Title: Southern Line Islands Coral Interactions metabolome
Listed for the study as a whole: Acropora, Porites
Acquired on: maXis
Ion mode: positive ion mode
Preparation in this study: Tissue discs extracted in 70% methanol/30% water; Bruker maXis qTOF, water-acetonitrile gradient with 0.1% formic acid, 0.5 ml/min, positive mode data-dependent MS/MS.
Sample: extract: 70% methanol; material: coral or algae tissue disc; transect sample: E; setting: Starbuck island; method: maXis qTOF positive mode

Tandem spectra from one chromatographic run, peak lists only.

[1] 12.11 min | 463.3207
strong (>30%): 123.0393 123.0790 127.0341 158.9657 188.0656 196.0115 205.0784 218.0700 226.9600 241.9634 263.2773 269.0703 275.1573 291.2297 293.1417 314.2058 322.2522 344.1895 360.2507 373.2018 401.2202 403.2040 431.3431 460.2382 460.3489 461.2727 461.3084 461.3532

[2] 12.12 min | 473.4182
strong (>30%): 116.0519 137.0568 172.1146 471.3218 471.3755
medium (5-30%): 123.0415 173.1275 174.1084 175.0762 203.0313 204.9815 227.9433 231.1034 233.1472 237.1125 255.2845 271.1278 331.1767 349.1665 372.2181 401.2755 413.2211 415.2733 417.2780 419.2729 429.3406 457.3316 470.2559

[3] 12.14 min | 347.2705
strong (>30%): 125.0251 133.0734 172.0185 191.0630 193.0933 201.1464 213.1131 223.0888 225.8830 227.0841 230.1054 230.1900 233.1133 235.0988 255.1567 262.1605 273.1563 273.1794 286.1967 287.1977 290.1770 291.2256 293.1410 293.1683 303.1796 329.1615 331.1905 345.1920

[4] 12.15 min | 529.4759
strong (>30%): 45.0434 102.1227 109.0613 174.9310 179.1017 181.1613 191.0713 201.0392 210.0818 215.1431 226.7483 226.9428 263.1631 291.1479 306.1495 356.8730 357.1475 389.2381 393.2498 415.2740 443.3797 468.3781 472.4112 483.3963 492.2366 526.5879 527.3389 527.4297

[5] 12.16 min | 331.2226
strong (>30%): 70.0669 91.0559 107.0814 150.1257 171.9876 172.0241 174.0874 175.1525 184.0313 192.1407 193.0771 195.0652 203.1022 207.1214 211.1279 262.8640 271.1376 273.1621 273.9700 275.1540 313.1623 329.1815

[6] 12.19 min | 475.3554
strong (>30%): 137.0643 144.0102 157.0822 163.0779 165.0844 172.1146 174.1090 193.0822 205.0421 233.1177 247.0935 252.1626 253.1465 261.1414 263.1555 288.1480 291.1152 347.1891 403.2854 415.3141 417.2873 419.2507 459.3531 472.4919 473.2521 473.2850 473.3547 473.3965

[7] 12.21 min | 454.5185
strong (>30%): 452.4810
medium (5-30%): 98.1027 120.0554 121.0992 125.0903 158.9645 180.9855 182.0877 193.0802 200.1948 204.0372 209.1119 225.1430 226.2583 228.2309 253.0483 254.2715 259.1254 293.1222 301.1711 325.1637 339.1504 353.1922 385.2765 397.2605 399.1630 399.3260 436.4851

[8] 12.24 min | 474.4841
strong (>30%): 109.1011 148.1206 153.0493 172.1124 176.1339 205.0756 207.0670 237.0750 253.1488 260.8255 288.1909 298.7881 301.1599 321.2481 329.2780 333.2664 379.2010 397.2236 404.3302 405.1862 409.1609 414.2778 415.2572 438.7702 455.3462 471.2807 472.3111 472.4864

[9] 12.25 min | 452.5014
strong (>30%): 228.2314 256.2654
medium (5-30%): 121.1132 137.0526 149.0968 156.1431 162.9889 163.0753 180.9828 226.2518 227.2546 229.2346 230.2557 235.2344 258.2866 259.7569 264.1282 267.8873 275.1516 279.1144 284.2932 327.3398 335.1832 348.2198 371.2369 387.2049 396.4079 450.2746

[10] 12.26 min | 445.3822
strong (>30%): 123.0463 261.1381 345.1698 371.2599 443.2340 443.3010 443.3560
medium (5-30%): 171.8994 172.0717 175.9508 178.9828 219.0535 220.1152 254.0466 255.1327 290.2192 299.2157 303.1154 311.1448 329.1994 359.9383 373.2376 379.2215 385.2725 388.2748 389.3196 399.2318 436.7766

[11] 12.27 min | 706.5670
strong (>30%): 226.9492 646.5250
medium (5-30%): 158.9644 167.1391 189.0473 259.1299 286.2979 301.0329 301.1019 306.1272 309.1329 319.2224 340.1003 362.9277 364.9438 381.2047 423.3377 435.2348 443.3569 446.2870 452.4844 534.5317 553.4621 607.3919 647.5161 674.4219 703.4095 704.8088

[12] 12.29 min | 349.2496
strong (>30%): 95.0842 108.0827 121.0626 122.0765 123.0504 123.0769 149.1350 162.1054 193.0888 194.0964 221.0844 221.1080 233.0684 235.0843 236.1261 239.1513 252.1240 261.0699 261.1823 275.1543 289.1379 295.1491 329.1301 331.1661 332.1412 333.1358 347.2019 347.3356

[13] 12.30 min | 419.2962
strong (>30%): 110.0990 111.0513 122.0916 146.9793 155.0748 179.0699 180.1022 193.0832 199.0885 208.1594 209.1455 217.0423 219.1733 231.0971 231.1364 233.1075 235.1296 303.1973 304.9952 361.1197 361.2237 375.1534 401.2556 402.3297 416.2038 417.2443 417.2946 417.3318

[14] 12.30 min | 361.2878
strong (>30%): 109.0198 119.0864 155.1021 158.9637 159.0910 188.9726 193.1156 195.0983 216.0757 223.0891 226.0359 226.9475 247.1299 261.1434 261.1692 264.8198 300.1586 302.1031 305.1203 305.1968 305.2350 306.1364 314.2019 314.3360 345.1462 346.1897 346.2786 359.1518

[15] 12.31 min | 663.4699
strong (>30%): 123.0399 158.9601 205.1181 226.9458 263.1640 276.2146 294.1714 322.9230 325.0569 366.1677 374.9838 495.2730 551.3242 597.3557 661.4401 661.4758
medium (5-30%): 174.1371 261.1660 331.2633 333.2478 362.9175 391.2399 448.3858 459.2699 462.2820 478.4070 524.2669 661.5364

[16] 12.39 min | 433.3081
strong (>30%): 158.9624 194.9983 204.0875 373.2362 431.2699 431.3485
medium (5-30%): 121.0690 136.0844 163.0188 163.0696 164.9226 189.0822 215.1405 227.0305 231.0588 260.1763 261.1210 263.1551 263.2061 323.1378 343.2741 345.2701 373.1170 373.1823 374.2569 391.1850 415.2259 430.4322

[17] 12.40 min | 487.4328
strong (>30%): 130.1604 179.1053 210.0858 219.1300 221.0759 226.9548 234.1884 265.1350 277.1538 279.8863 282.9682 289.2378 335.1448 348.2531 350.1778 361.1552 371.2176 373.2298 419.2477 421.2925 429.4367 433.2977 441.3265 443.4196 471.3457 485.2366 485.3257 485.3839

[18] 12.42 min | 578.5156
strong (>30%): 97.1019 109.0994 125.0571 140.0444 180.1299 237.1557 239.1676 242.9261 254.2825 282.3128 283.3181 293.0578 293.1703 319.2247 405.1746 464.2165 473.4099 492.5522 493.5420 508.3014 520.5712 562.5794 575.3842 575.4586 575.5746 576.2728 576.3896 576.9077

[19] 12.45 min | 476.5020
strong (>30%): 121.0666 123.1185 145.0215 150.1206 173.1193 184.8256 221.1163 237.1020 239.1260 250.1897 261.1496 264.1818 271.0453 271.1239 279.1603 295.3363 305.1801 363.2822 377.2415 387.2342 409.2657 415.3145 417.2939 418.2890 420.2493 473.4020 474.3539 474.3947

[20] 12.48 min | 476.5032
strong (>30%): 134.9966 143.0719 165.1699 172.1183 177.0852 205.1230 221.1098 226.9516 237.1137 252.2427 263.1178 279.1537 318.1682 333.1594 358.3061 375.1751 387.2313 409.1871 415.2445 417.2730 428.2093 429.3592 457.4103 473.3327 473.3955 474.2824 474.3280 474.3944

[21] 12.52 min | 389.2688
strong (>30%): 90.9785 124.1174 161.1117 165.0923 178.9923 185.1193 185.8241 193.0827 200.1385 209.0748 219.0627 223.0933 229.8505 237.1129 259.1226 260.1777 273.1287 287.1862 294.1390 319.2265 329.2650 333.1735 333.2861 361.0765 371.2529 373.2310 387.1943 387.2314

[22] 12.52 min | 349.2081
strong (>30%): 103.0791 111.0813 123.0415 123.0840 161.0561 165.0462 193.0891 194.0916 197.1063 208.0630 210.0833 212.0786 223.1439 235.1323 245.1360 248.1242 262.1043 270.0945 275.1917 277.1498 289.1827 291.1224 292.1523 303.2025 317.1283 347.1472 347.2154 347.2576

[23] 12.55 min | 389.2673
strong (>30%): 91.0640 103.9581 122.0969 176.0715 188.9795 206.0928 207.0625 221.0412 228.2242 239.8425 241.8380 249.1068 251.1303 252.1230 255.1557 275.1293 277.1866 283.1566 295.1815 315.1222 317.7351 323.1614 333.2006 335.2225 359.2072 360.2567 371.1498 387.2309

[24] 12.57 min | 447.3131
strong (>30%): 178.9855 277.1835 313.1716 389.2731 401.3107 445.2772 445.3355 445.3643
medium (5-30%): 99.0912 147.0384 180.9821 190.9823 197.1514 226.9521 259.1405 261.1101 265.1038 290.2238 292.1529 293.1608 315.1472 321.1219 361.1598 377.2063 387.2556 391.1840 408.3428 445.7885

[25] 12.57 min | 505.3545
strong (>30%): 139.0760 177.0476 181.0826 193.0874 195.0638 211.0947 231.1413 242.2036 247.2132 251.1967 277.1405 291.2351 310.1147 319.1797 335.1765 336.2183 378.2662 406.1818 421.2329 443.3386 460.3320 502.4026 502.4655 503.2661 503.2807 503.3320 503.3642 503.4115

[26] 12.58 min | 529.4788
strong (>30%): 121.0940 123.0401 124.0844 137.0554 137.1020 179.0261 179.1019 193.0840 205.1169 206.0958 226.9547 235.1305 236.9234 263.1661 265.1394 305.1992 325.1541 343.6678 388.2097 401.3346 431.2867 432.4050 473.3189 519.1838 526.6185 526.8693 527.0673 527.4371

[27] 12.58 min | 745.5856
strong (>30%): 133.0815 134.9941 175.9529 181.2058 195.1499 207.1343 223.1265 225.1098 226.9504 377.2256 379.2152 405.2357 407.2054 430.9125 447.9109 490.2692 521.3040 531.4020 547.2820 599.5579 660.8784 741.6318 742.5344 742.5716 742.6904 743.4376 743.5923 745.5875

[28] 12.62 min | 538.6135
strong (>30%): 123.0416 127.1028 135.0085 138.0809 167.0607 243.9548 251.1100 256.2659 258.2727 262.0448 275.1737 276.9495 281.1254 282.3134 283.3229 286.3111 299.9347 319.0828 339.0798 351.2041 423.2388 465.5286 495.2574 535.5977 535.8254 536.2724 536.3254 536.6072

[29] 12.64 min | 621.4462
strong (>30%): 65.9078 101.0607 165.0905 166.0868 200.9626 212.2449 216.9205 222.9963 226.9494 263.1959 269.0794 280.9348 307.1434 319.1569 365.2391 419.0922 447.9102 451.3076 478.3479 533.4966 536.2946 551.3279 553.3112 566.5850 619.4189
medium (5-30%): 167.0295 191.0983 240.2690

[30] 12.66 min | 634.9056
strong (>30%): 226.9502
medium (5-30%): 85.0322 123.0441 129.0887 158.9636 273.1184 277.1792 294.9391 297.9982 321.2027 331.2611 335.1940 349.1751 350.1837 361.2726 362.9258 362.9618 363.2235 389.3581 446.4048 471.2885 502.8811 609.4161 615.4894 631.5382 632.4555 632.5523 632.5844

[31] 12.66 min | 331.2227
strong (>30%): 91.0695 103.1294 109.1139 119.0869 120.0903 123.0419 131.9629 135.0815 137.0969 140.1102 149.0965 173.0319 176.1423 177.0893 184.1049 185.0838 187.0331 205.0819 205.1275 215.1064 247.1309 273.1381 275.1186 283.1458 316.2388 329.1598 329.1883
medium (5-30%): 265.1093

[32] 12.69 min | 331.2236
strong (>30%): 107.9649 116.9891 121.1064 127.1083 131.0040 131.0952 146.1026 153.0888 173.0963 188.1367 192.1326 193.0884 212.0169 230.1032 234.8769 237.1702 240.2670 242.1464 250.1685 252.7565 273.1046 274.1549 295.0569 314.2097 316.2593 329.1879
medium (5-30%): 58.9175

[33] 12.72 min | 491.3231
strong (>30%): 218.9197 432.3408 488.4070 489.3031 489.3619
medium (5-30%): 123.0446 136.8870 148.9383 193.0769 209.0778 217.0444 219.1151 239.0839 248.9738 261.1540 285.1047 298.2797 311.1761 335.1396 335.1737 359.1303 359.8813 360.1645 363.1671 373.3217 393.1212 445.2863 445.3236

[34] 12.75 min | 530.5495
strong (>30%): 123.0351 138.1147 151.1129 153.0495 158.9632 179.1031 187.0329 191.0089 193.0819 205.1187 215.0554 226.9530 253.1747 275.1498 320.2292 391.2608 393.2634 395.2038 401.3167 406.0194 460.7441 473.4048 487.8372 513.3417 527.4001 527.4453 528.4521 528.9136

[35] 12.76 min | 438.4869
strong (>30%): 111.1113 141.1294 153.1255 159.9609 166.1596 179.1074 181.1188 186.1842 193.0771 209.1486 213.0787 219.0940 221.1552 234.0355 271.2752 275.1243 344.4258 349.2260 361.2411 369.1333 372.1528 378.2906 379.2435 381.1907 383.2035 389.2076 418.1555 435.2749

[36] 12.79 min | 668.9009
strong (>30%): 135.0761 156.1820 158.9753 194.0874 215.1402 225.1118 226.9519 242.9266 261.8705 296.1543 331.1795 362.9042 413.9081 419.2256 427.1565 430.9172 445.3221 451.2345 465.2380 477.8068 487.3866 498.9011 594.2470 599.5084 600.3420 607.6499 666.4392 666.7172

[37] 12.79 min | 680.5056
strong (>30%): 211.1245 216.9129 225.7872 226.9506 238.1052 243.9918 277.1776 330.1914 349.2140 352.2183 393.0445 420.8981 420.9962 430.8932 431.2924 473.0417 518.4173 580.7921 663.4448 664.4598 664.4775 665.4463 676.4758 677.4281 678.4034 678.4276 678.4387 678.5198

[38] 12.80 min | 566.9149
strong (>30%): 158.9639 226.9508
medium (5-30%): 227.9558 254.2812 256.2656 261.1444 268.2921 282.3188 284.2954 285.2983 295.1714 362.9192 464.5136 510.5579 520.5698 564.3740 565.3489
weak (<5%): 125.9331 159.9639 253.0639 279.1575 297.3387 335.2130 456.8818 525.4453 563.3763 564.4674 564.6582

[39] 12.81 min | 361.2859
strong (>30%): 90.9735 121.0869 123.0440 149.1061 158.9611 175.0714 191.0722 199.9861 226.9465 233.1144 235.1274 250.1122 263.1295 276.1660 291.1489 303.1672 304.1175 305.2006 307.1447 315.1847 325.1024 359.2057 359.2606
medium (5-30%): 190.0639 223.1315 233.0779 305.1180 317.2126

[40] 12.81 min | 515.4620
strong (>30%): 90.9896 123.0374 135.0120 155.0680 158.9664 188.1070 192.1081 226.9487 235.0908 245.1261 261.0672 271.1219 318.3196 318.7827 347.1842 387.1968 401.1973 408.1922 415.4058 455.1901 457.3882 474.0879 499.3831 507.8373 513.2109 513.3199 513.3313 513.3948

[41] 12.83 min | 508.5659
strong (>30%): 193.0842 237.1462 242.2646 256.2592 284.2935 348.6731 371.1552 384.8936 419.3100 432.3992 505.3367 506.3332
medium (5-30%): 107.0817 111.0413 123.1125 158.9661 166.0883 226.2591 254.2781 261.1509 293.1767 362.6660 406.3487 464.5222 493.8037 505.4389 506.4168 506.6149

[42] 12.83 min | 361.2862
strong (>30%): 90.9783 109.0972 158.9620 179.1532 180.9881 191.0737 215.1180 232.0642 232.1006 242.1499 249.1091 249.1783 255.1549 259.1221 275.1681 293.0710 293.1937 301.0984 303.1119 303.1569 303.1898 303.7463 305.1250 305.1529 306.1689 343.2017 359.1919 359.2481

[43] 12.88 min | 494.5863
strong (>30%): 158.9621 226.9488
medium (5-30%): 102.1286 138.0671 156.1346 165.0449 172.1202 180.0724 203.0987 207.1293 239.1165 253.0624 253.1479 254.2786 271.2481 289.0995 307.1488 323.0975 357.1396 424.2692 425.2565 427.3156 431.2935 491.3024 491.3533 492.3538 492.3650 492.5491

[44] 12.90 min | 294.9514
strong (>30%): 90.9722 109.1030 153.8651 158.9640 159.9557 160.1319 167.0688 200.9604 201.1579 207.1383 216.8516 226.9492 227.9490 233.0983 235.1204 275.1636 293.1363 293.1689 293.2129
medium (5-30%): 125.0208 161.0981 165.0503 167.1332 180.0994 187.1439 229.0471 233.1773 237.1482

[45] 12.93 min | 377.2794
strong (>30%): 375.2179 375.2483
medium (5-30%): 106.0380 107.9650 119.0869 124.1149 158.9586 187.1038 193.0887 195.0991 203.0205 221.1203 248.1049 249.1248 257.1586 263.1512 277.1625 287.1250 287.1654 291.1626 308.1398 314.1785 315.1565 319.1790 319.2201 331.2574 375.3091 375.7256

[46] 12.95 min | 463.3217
strong (>30%): 139.1628 149.1358 179.1032 219.1101 235.0948 237.0998 243.0870 256.2618 291.1568 326.3681 373.3388 403.3131 433.2951 444.3018 460.3614 461.2622 461.2698 461.3149 461.3633
medium (5-30%): 195.0720 233.1183 249.1165 265.1392 291.1330 317.1729 335.1834 428.2388 460.4525

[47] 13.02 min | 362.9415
strong (>30%): 158.9622 361.2649
medium (5-30%): 60.0255 90.9797 123.0412 151.1417 159.0632 163.0744 165.0860 180.9792 194.0820 195.0926 207.1420 208.1005 213.1161 219.0612 226.9484 230.2867 250.1488 261.1818 275.2083 301.2144 303.1456 305.1687 345.1496 347.1758 361.1684 361.2235

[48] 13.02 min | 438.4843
strong (>30%): 100.0735 113.8710 124.0522 125.0919 132.9908 148.9256 149.1346 153.1597 158.1483 164.9173 186.1826 187.1846 193.0835 197.1189 200.1935 212.2018 214.2111 237.1101 242.2465 295.1472 305.2000 305.2765 351.2479 355.1943 371.1653 399.1569 419.3033 435.2658

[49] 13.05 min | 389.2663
strong (>30%): 101.0534 133.0228 139.0700 151.0731 163.1074 166.1079 188.9833 194.1207 215.0701 217.0449 233.0767 233.1102 249.1078 254.1054 259.1495 261.1559 278.1062 305.1685 330.1408 332.1945 341.1956 347.1861 387.2224 387.2888
medium (5-30%): 273.1661 319.2562 331.1877 331.2194

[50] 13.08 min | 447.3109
strong (>30%): 127.0721 138.0277 196.0615 263.1705 303.1003 317.2293 379.3363 386.2522 387.2130 389.2662 393.1951 430.3058 444.8358 445.2216 445.2916 445.3607
medium (5-30%): 107.9699 123.0370 161.0981 181.0839 190.9725 235.1236 278.0967 279.1299 291.2125 315.1891 319.2247 331.1366

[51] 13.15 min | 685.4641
strong (>30%): 122.0897 158.9607 167.0667 174.9342 226.9499 242.9213 285.0036 295.1421 305.0931 337.0964 343.9056 352.8975 370.1555 389.1962 389.2630 404.9232 414.9306 447.2747 466.2241 473.3767 483.3454 551.1124 553.3112 597.4362 627.5805 669.3646 681.4388 683.6289
